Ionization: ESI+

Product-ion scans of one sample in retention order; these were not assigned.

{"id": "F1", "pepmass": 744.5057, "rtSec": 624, "ions": {"744.4978": 999, "742.8513": 294, "742.6249": 208, "741.6483": 289, "741.5336": 275, "740.8375": 227, "740.5258": 166, "365.8922": 151, "325.2140": 133, "291.1816": 142, "273.1931": 161, "256.0060": 137, "213.0054": 156, "99.0824": 194}}

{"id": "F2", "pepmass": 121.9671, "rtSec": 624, "ions": {"121.9647": 999, "103.9548": 49, "80.4969": 63}}

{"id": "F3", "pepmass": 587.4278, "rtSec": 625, "ions": {"587.4301": 999, "585.5676": 74, "585.4547": 147, "585.4020": 122, "585.3563": 106, "584.9521": 90, "584.3813": 80, "351.2329": 90, "308.3086": 77, "306.2606": 135, "269.1086": 109, "215.0673": 74, "197.0867": 115, "195.0380": 90}}

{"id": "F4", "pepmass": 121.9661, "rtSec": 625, "ions": {"121.9653": 999, "107.0606": 38}}

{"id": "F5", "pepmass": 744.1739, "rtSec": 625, "ions": {"744.1644": 999, "742.5280": 246, "741.6255": 476, "741.5569": 300, "741.4082": 277, "727.4566": 323, "572.2924": 246, "525.3316": 261, "496.8282": 407, "357.0437": 315, "333.2063": 246, "217.1023": 254, "214.9886": 292, "185.1200": 261}}

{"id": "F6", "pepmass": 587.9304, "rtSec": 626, "ions": {"587.9349": 999, "586.4128": 218, "586.2498": 96, "586.0543": 106, "585.4595": 132, "585.2861": 116, "585.0682": 106, "584.6381": 96, "419.3767": 90, "249.1420": 100, "244.1658": 112, "224.1312": 84, "207.0154": 93, "171.0475": 90}}

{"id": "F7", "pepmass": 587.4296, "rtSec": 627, "ions": {"587.4343": 999, "585.5013": 45, "585.4523": 45, "585.4126": 57, "585.3242": 37, "562.2142": 52, "494.2642": 41, "489.8714": 36, "371.2313": 35, "311.2928": 36, "283.0434": 33, "271.1188": 35, "207.1001": 35, "153.0534": 33}}

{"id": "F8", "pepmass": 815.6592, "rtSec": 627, "ions": {"815.6548": 999, "813.6461": 237, "813.5681": 148, "813.0825": 93, "812.5575": 111, "812.3018": 106, "812.0591": 98, "811.8171": 199, "811.5918": 176, "811.4590": 83, "617.8631": 86, "506.7170": 81, "481.0321": 83, "300.1277": 81}}

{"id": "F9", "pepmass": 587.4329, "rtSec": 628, "ions": {"587.4317": 999, "585.4241": 50, "585.2961": 27, "584.8876": 25, "584.6096": 38, "584.4027": 30, "584.0040": 24, "576.9253": 23, "282.9743": 23, "266.9473": 28, "251.0930": 25, "241.2564": 25, "241.0599": 25, "184.2216": 29}}

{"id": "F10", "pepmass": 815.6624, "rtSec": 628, "ions": {"815.6594": 999, "813.6358": 158, "813.0553": 92, "812.5729": 63, "812.2066": 49, "812.0936": 119, "811.8307": 73, "811.5680": 148, "811.3377": 53, "777.5351": 58, "729.4435": 56, "509.2764": 54, "439.2270": 58, "325.2202": 63}}

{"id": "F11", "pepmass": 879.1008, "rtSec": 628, "ions": {"879.0881": 999, "877.1152": 172, "876.6142": 284, "876.1232": 116, "824.0182": 160, "819.5559": 128, "810.9673": 112, "757.6034": 112, "738.8266": 116, "571.3923": 140, "513.0199": 112, "396.9246": 128, "309.1313": 120, "217.1014": 212}}

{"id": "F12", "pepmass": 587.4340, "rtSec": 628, "ions": {"587.4319": 999, "585.5765": 35, "585.5300": 41, "585.4491": 56, "585.2530": 30, "580.1343": 28, "576.9255": 25, "505.2211": 27, "387.1938": 31, "277.2254": 25, "255.1276": 31, "163.0404": 25, "117.0880": 30, "95.0577": 28}}

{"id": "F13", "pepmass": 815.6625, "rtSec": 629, "ions": {"815.6613": 999, "813.6362": 77, "813.5588": 36, "812.5842": 60, "812.3001": 31, "812.0486": 33, "811.8149": 69, "811.5693": 127, "596.4563": 39, "545.3674": 32, "513.0217": 29, "163.0776": 33, "123.0904": 30, "107.9738": 32}}

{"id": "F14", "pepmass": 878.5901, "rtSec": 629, "ions": {"878.5977": 999, "877.0673": 171, "876.5504": 171, "875.6296": 234, "875.5829": 166, "853.0263": 177, "823.5995": 166, "798.0380": 166, "792.6367": 143, "608.9986": 160, "539.0184": 166, "341.1534": 188, "282.2151": 171, "217.1046": 417}}

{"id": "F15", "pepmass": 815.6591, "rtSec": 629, "ions": {"815.6589": 999, "814.1474": 17, "814.0267": 18, "813.6855": 16, "813.0695": 21, "812.5577": 52, "811.8181": 37, "811.6066": 23, "811.5562": 96, "804.1005": 18, "649.4533": 16, "554.9070": 18, "209.1398": 17, "196.1579": 16}}

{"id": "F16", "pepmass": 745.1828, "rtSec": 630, "ions": {"745.1776": 999, "743.5351": 59, "743.0035": 63, "742.4819": 59, "737.8548": 58, "621.3972": 72, "380.7742": 91, "325.2206": 61, "296.1788": 63, "251.1310": 59, "229.1378": 68, "228.8211": 93, "224.1499": 59, "217.1026": 75}}

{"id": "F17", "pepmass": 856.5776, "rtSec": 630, "ions": {"856.5811": 999, "854.8501": 105, "854.6055": 185, "853.8743": 88, "853.7062": 59, "853.4671": 78, "828.3565": 59, "780.5245": 69, "764.2511": 69, "386.7959": 63, "311.2162": 82, "310.2785": 65, "283.2603": 67, "200.9519": 57}}

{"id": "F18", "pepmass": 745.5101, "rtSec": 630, "ions": {"745.5084": 999, "743.6938": 86, "743.5120": 118, "743.0391": 103, "742.5900": 118, "741.6587": 98, "728.5054": 93, "674.5987": 76, "610.4059": 76, "463.2794": 103, "389.2526": 113, "227.8076": 83, "186.1245": 83, "149.9624": 73}}

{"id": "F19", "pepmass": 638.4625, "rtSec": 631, "ions": {"638.4637": 999, "635.9564": 112, "583.3857": 112, "528.4180": 108, "509.4873": 125, "336.7271": 125, "311.1384": 112, "309.1333": 103, "261.1315": 103, "237.1135": 121, "203.0970": 159, "175.0101": 112, "108.0971": 190, "101.0997": 116}}

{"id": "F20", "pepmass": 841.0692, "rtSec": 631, "ions": {"841.0750": 999, "838.5746": 280, "838.4754": 386, "837.7858": 289, "780.1844": 254, "770.7436": 368, "717.1440": 280, "574.9352": 430, "554.3805": 307, "500.8011": 289, "494.3186": 394, "467.3441": 342, "447.2903": 333, "235.1578": 272}}
